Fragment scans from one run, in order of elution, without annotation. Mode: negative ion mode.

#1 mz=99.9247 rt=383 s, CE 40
83.929|10,99.925|1000

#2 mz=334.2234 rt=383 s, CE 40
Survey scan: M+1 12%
58.974|35,61.987|1000,252.242|52,297.244|208,298.249|167

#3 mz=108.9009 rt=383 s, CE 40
56.247|327,57.184|338,58.573|330,108.901|1000

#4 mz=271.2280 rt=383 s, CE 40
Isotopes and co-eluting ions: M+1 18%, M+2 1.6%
223.207|37,225.222|577,226.225|86,271.228|1000

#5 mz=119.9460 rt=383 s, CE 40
61.987|1000

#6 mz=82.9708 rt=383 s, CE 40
52.908|748,60.000|1000,67.985|789,76.874|713,80.064|886

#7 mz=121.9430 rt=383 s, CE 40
61.987|1000

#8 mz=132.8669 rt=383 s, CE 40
97.930|39,99.925|507,100.933|167,115.920|1000,116.920|147,118.900|34,132.867|311

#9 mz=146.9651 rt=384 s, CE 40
61.987|1000

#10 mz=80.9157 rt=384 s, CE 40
80.916|1000

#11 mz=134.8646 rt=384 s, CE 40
99.925|1000

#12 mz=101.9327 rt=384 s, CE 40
60.423|51,80.151|74,101.934|1000

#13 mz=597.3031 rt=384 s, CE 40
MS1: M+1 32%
78.958|465,94.923|47,96.968|86,152.995|495,241.012|283,281.248|629,282.251|80,303.098|102,315.049|76,374.290|46,542.468|39,597.304|1000

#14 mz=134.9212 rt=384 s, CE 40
99.925|1000

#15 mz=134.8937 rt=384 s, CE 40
99.925|44,134.894|1000

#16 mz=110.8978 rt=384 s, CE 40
50.140|519,51.211|525,60.411|517,68.995|843,80.144|660,110.898|1000

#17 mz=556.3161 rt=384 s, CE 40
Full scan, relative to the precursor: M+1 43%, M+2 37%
61.987|146,78.958|138,80.083|45,92.926|36,125.873|52,142.873|33,217.071|44,224.069|74,281.249|1000,281.319|51,282.251|146,505.175|67,506.324|680,507.328|141

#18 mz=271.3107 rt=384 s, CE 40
223.206|68,225.222|1000,226.225|155

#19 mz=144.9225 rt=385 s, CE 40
61.987|1000,100.933|38,115.920|43

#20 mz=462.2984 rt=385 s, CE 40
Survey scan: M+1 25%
78.958|726,92.926|22,121.999|33,140.011|257,152.994|25,183.053|78,196.037|240,265.254|121,268.311|22,303.088|78,401.247|28,462.299|1000

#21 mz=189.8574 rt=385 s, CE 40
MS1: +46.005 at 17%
61.987|178,102.947|32,143.864|1000,145.861|136,161.875|100,189.856|117

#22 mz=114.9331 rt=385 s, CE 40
99.925|1000,100.925|65,114.933|63

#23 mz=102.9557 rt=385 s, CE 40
61.988|1000,102.955|971

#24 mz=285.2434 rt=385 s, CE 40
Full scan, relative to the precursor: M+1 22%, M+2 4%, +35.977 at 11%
92.927|38,94.924|31,237.222|32,239.238|534,240.241|91,285.243|1000

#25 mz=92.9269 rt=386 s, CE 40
92.927|1000,93.034|15

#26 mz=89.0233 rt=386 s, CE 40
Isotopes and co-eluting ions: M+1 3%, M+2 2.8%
58.382|14,61.794|15,71.013|27,89.023|1000

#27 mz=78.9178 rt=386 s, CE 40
78.896|8,78.918|1000,78.939|8,78.958|6

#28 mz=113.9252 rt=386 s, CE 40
97.930|113,99.925|1000,113.925|342

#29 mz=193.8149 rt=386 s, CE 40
158.846|102,160.841|1000,193.815|39

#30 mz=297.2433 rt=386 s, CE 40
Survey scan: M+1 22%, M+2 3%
59.013|57,183.011|11,251.238|309,252.241|54,253.255|24,279.234|12,297.243|1000

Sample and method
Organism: Homo sapiens
Acquired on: Thermo Orbitrap Exploris 120
Study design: Whole blood metabolomics of patients with maple syrup urine disease (BCKDHA mutation), patients after liver transplantation, and healthy controls. The design compares disease and post-transplant groups with healthy controls in positive and negative ion modes.
Material: whole blood
Method: negative ion mode, C18
Sample: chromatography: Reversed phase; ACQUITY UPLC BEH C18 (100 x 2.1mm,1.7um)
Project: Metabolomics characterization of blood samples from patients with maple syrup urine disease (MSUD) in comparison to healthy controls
